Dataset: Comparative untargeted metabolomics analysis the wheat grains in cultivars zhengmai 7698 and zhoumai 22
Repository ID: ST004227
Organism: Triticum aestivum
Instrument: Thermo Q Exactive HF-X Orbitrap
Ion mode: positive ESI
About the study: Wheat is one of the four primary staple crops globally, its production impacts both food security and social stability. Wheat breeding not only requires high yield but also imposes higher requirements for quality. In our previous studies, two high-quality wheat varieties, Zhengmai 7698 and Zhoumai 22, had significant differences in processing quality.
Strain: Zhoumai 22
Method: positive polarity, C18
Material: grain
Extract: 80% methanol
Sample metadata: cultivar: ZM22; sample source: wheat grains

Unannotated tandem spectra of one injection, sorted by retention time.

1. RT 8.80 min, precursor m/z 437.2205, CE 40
                m/z  relative abundance
---------------------------------------
            56.9663                  85
           110.9756                  39
           214.2355                 106
           317.1787                 999
           318.1819                 105
           335.1893                 178
           349.2041                  30
           391.2151                 179
           392.2175                  26

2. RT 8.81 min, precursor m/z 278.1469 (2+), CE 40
                m/z  relative abundance
---------------------------------------
            67.0549                 587
            81.0705                 866
            93.0704                 250
            95.0860                 893
           109.1015                 551
           121.1014                 267
           123.1170                 319
           131.0017                 291
           135.1171                 243
           147.0309                 326
           156.0361                 291
           243.2108                 435
           261.2214                 947
           278.1460                 999

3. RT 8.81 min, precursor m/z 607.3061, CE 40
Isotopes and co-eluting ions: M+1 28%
                m/z  relative abundance
---------------------------------------
           213.7964                 862
           213.8226                 271
           300.9770                 250
           390.0664                  66
           479.8063                  73
           539.2331                  81
           539.3193                 999
           540.3149                  83

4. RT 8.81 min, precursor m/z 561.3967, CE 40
                m/z  relative abundance
---------------------------------------
            90.9772                 125
           104.9928                  73
           116.9925                  18
           137.0187                  33
           147.0037                  18
           220.9346                  76
           259.0791                 273
           281.0608                  77
           288.9221                 149
           299.0716                 237
           300.9808                  20
           325.2107                  73
           385.2216                  19
           561.3974                 999

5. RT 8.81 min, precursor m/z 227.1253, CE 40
                m/z  relative abundance
---------------------------------------
            90.9770                 999
           158.9642                 191
           227.1242                 130

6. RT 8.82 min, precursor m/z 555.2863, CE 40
                m/z  relative abundance
---------------------------------------
            90.9771                  75
            98.9758                 320
           112.9912                 221
           131.0016                 141
           158.9966                 198
           177.0072                  87
           213.8937                 124
           275.0440                 139
           293.0542                 222
           319.1945                 261
           337.2050                 199
           379.2145                  92
           487.2309                  92
           555.2913                 999

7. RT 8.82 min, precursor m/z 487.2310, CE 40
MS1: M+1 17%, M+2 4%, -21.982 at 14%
                m/z  relative abundance
---------------------------------------
            90.9772                  52
           136.9310                  20
           142.9386                 160
           154.9413                  21
           215.2321                  15
           215.2582                  23
           220.9348                  15
           288.9220                  26
           350.8917                  33
           367.2823                  40
           407.2748                  33
           455.1873                  20
           473.1981                  43
           487.2311                 999

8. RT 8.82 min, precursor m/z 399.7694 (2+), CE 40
                m/z  relative abundance
---------------------------------------
            56.9656                 250
            86.0970                 517
           125.0001                 176
           163.0156                 192
           214.5041                 158
           297.1737                 136
           313.2048                 137
           321.2101                 632
           322.2133                  94
           339.2208                 999
           340.2243                 164
           353.2415                  99
           478.3294                 802
           479.3319                 254

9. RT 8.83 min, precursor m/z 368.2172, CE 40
                m/z  relative abundance
---------------------------------------
            90.9771                 328
           213.0802                  94
           300.2299                 999
           300.9795                 134
           301.2342                 102
           337.2046                 380
           355.2155                 407

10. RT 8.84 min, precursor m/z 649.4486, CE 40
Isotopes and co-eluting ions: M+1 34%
                m/z  relative abundance
---------------------------------------
            59.9072                  11
            74.0786                  11
           104.9923                  12
           131.0861                  10
           174.8941                  14
           216.8080                  57
           216.8349                  47
           300.9741                  21
           649.4506                 999

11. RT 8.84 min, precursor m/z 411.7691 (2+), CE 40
                m/z  relative abundance
---------------------------------------
            86.0969                 735
            95.0857                 202
           125.0001                 225
           163.0156                 255
           214.5310                 183
           319.1943                 999
           321.2100                 536
           337.2045                 932
           339.2204                 828
           343.2219                 672
           502.3297                 718
           503.3320                 221
           504.3444                 713
           505.3493                 182

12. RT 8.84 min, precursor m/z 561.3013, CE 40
                m/z  relative abundance
---------------------------------------
            84.9600                  57
            90.9772                 657
           104.9925                 235
           116.9922                  58
           137.0182                 128
           147.0027                  60
           220.9346                 358
           259.0789                 982
           281.0610                 296
           288.9219                 911
           299.0715                 910
           300.9790                  63
           325.2111                 248
           561.3018                 999

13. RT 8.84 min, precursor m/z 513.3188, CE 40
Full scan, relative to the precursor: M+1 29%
                m/z  relative abundance
---------------------------------------
            57.0331                  20
            57.0368                  18
            81.0706                   6
           104.1072                  10
           123.0442                   8
           184.0741                   8
           300.9618                   6
           457.2320                  10
           495.3112                  11
           513.3180                 999

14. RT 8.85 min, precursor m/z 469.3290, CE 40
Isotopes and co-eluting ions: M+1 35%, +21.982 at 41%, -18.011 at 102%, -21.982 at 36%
                m/z  relative abundance
---------------------------------------
            64.9780                  20
            67.0548                  21
            90.9774                  67
            95.0853                  22
           104.1070                  20
           123.0443                 581
           135.0022                  21
           149.0590                  23
           184.0733                  40
           271.1639                  27
           300.9434                  56
           300.9872                  46
           401.1227                  87
           469.3271                 999

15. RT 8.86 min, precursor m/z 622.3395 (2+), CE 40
                m/z  relative abundance
---------------------------------------
           111.0420                  31
           206.9932                  29
           221.6465                  28
           243.1198                  24
           287.1454                  26
           300.9642                  42
           315.0330                  38
           401.2008                  73
           419.2226                  24
           577.2654                 103
           595.3205                  35
           622.3332                 999
          1221.7070                 111
          1222.7117                  56

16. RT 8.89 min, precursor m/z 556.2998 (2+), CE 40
                m/z  relative abundance
---------------------------------------
            89.0602                 619
            90.9770                 496
           133.0851                 298
           213.4545                 242
           213.4916                 930
           213.5314                 241
           216.9208                 306
           226.9499                 269
           352.8942                 250
           371.2278                 669
           639.3498                 220
           655.3450                 259
          1089.6174                 999
          1090.6134                 410

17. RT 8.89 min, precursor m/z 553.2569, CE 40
                m/z  relative abundance
---------------------------------------
           105.0705                 515
           163.0006                 268
           285.1100                 206
           300.9557                 965
           377.2664                 895
           419.1815                 999
           462.2090                 182

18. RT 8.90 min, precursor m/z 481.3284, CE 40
                m/z  relative abundance
---------------------------------------
            67.0549                  48
            79.0549                  34
            81.0705                  43
            86.0970                 212
            90.9771                  72
            93.0702                  38
           109.1014                  34
           124.9999                 156
           146.9820                 150
           184.0735                 999
           282.9053                  34
           300.9680                  84
           345.2375                  49
           421.2712                 109

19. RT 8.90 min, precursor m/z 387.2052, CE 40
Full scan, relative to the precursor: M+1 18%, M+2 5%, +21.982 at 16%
                m/z  relative abundance
---------------------------------------
            56.9655                 202
           105.0703                  42
           112.9913                  64
           131.0016                  52
           267.1630                 180
           285.1735                 999
           286.1771                  66
           299.1889                  64
           303.1841                 509
           304.1875                  34
           317.1989                  42
           341.1997                 238
           359.2104                  46
           387.2045                 329

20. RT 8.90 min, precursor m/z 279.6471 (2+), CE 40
                m/z  relative abundance
---------------------------------------
            67.0548                 361
            81.0703                 501
            86.0968                 283
            95.0858                 491
           109.1013                 266
           129.5243                 404
           157.5373                 288
           184.0732                 374
           240.0992                 518
           244.2139                 281
           262.2244                 694
           279.6467                 999
           319.1940                 525
           337.2043                 315

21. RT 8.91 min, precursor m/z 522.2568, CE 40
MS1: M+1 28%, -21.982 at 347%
                m/z  relative abundance
---------------------------------------
            62.9824                  83
            86.0969                 105
            87.1001                  29
           124.9376                 414
           124.9999                  83
           142.9482                  44
           167.9797                 421
           184.0735                 409
           185.0769                 162
           185.9905                  64
           186.0780                 111
           461.2036                 999
           462.2073                  65
           522.2568                 959

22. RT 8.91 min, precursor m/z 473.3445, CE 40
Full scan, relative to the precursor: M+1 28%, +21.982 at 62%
                m/z  relative abundance
---------------------------------------
            64.9782                  37
            90.9771                  35
           136.9312                 108
           154.9418                 114
           172.9525                  64
           200.9525                  31
           210.9683                  45
           220.9347                  28
           228.9787                  40
           319.1948                  48
           337.2060                  44
           347.2342                  17
           455.1871                  71
           473.3450                 999

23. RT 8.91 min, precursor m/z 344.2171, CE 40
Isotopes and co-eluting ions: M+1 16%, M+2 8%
                m/z  relative abundance
---------------------------------------
            90.9772                 999
           276.2299                 390
           277.2343                  53
           300.9545                  27

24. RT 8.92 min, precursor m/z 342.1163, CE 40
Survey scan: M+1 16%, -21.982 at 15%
                m/z  relative abundance
---------------------------------------
            60.9584                  14
            88.9531                  89
            90.9769                  18
           215.8984                  55
           286.1762                  25
           294.1734                  16
           296.1894                  21
           300.9640                  15
           310.2061                  15
           312.1828                  39
           314.1982                 177
           315.2025                  14
           332.2093                  14
           342.1163                 999

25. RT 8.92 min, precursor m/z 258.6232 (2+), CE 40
                m/z  relative abundance
---------------------------------------
            59.0320                 300
            73.0475                 259
            75.0267                 249
            91.0580                 319
            93.0372                 222
           136.9312                 548
           154.9418                 533
           172.9523                 272
           210.9683                 280
           215.2214                 219
           245.2300                 613
           319.1943                 289
           455.1871                 476
           473.1981                 999

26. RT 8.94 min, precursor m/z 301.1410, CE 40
                m/z  relative abundance
---------------------------------------
           245.0789                  19
           301.1418                 999

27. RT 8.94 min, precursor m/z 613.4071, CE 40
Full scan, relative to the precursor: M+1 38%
                m/z  relative abundance
---------------------------------------
           203.0527                   8
           217.9788                   7
           251.0460                   6
           300.9767                  25
           374.8545                   7
           418.8445                   7
           545.3292                   7
           613.4075                 999

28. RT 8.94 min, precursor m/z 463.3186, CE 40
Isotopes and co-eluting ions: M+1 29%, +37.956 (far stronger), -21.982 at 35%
                m/z  relative abundance
---------------------------------------
            67.0549                  12
            74.9867                  11
            95.0859                  10
           300.9424                  17
           300.9785                  19
           420.2162                  12
           463.3161                 999

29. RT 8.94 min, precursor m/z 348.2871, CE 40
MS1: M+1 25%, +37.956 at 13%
                m/z  relative abundance
---------------------------------------
            56.9656                  53
            97.9679                  14
           110.9757                  19
           128.9858                  12
           131.0020                  20
           149.0125                  17
           196.1127                  16
           213.9728                  32
           213.9989                  55
           316.1963                  20
           317.1790                 389
           334.2068                  54
           335.1896                  93
           348.2886                 999

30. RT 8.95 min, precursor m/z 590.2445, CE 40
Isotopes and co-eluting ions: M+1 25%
                m/z  relative abundance
---------------------------------------
            58.0296                  23
            62.9825                  65
           104.1074                  43
           124.9377                 254
           142.9485                  35
           167.9799                 332
           185.9908                  49
           214.0791                  40
           214.1055                  25
           461.2038                 893
           462.2078                  50
           522.2568                 999
           523.2604                  73
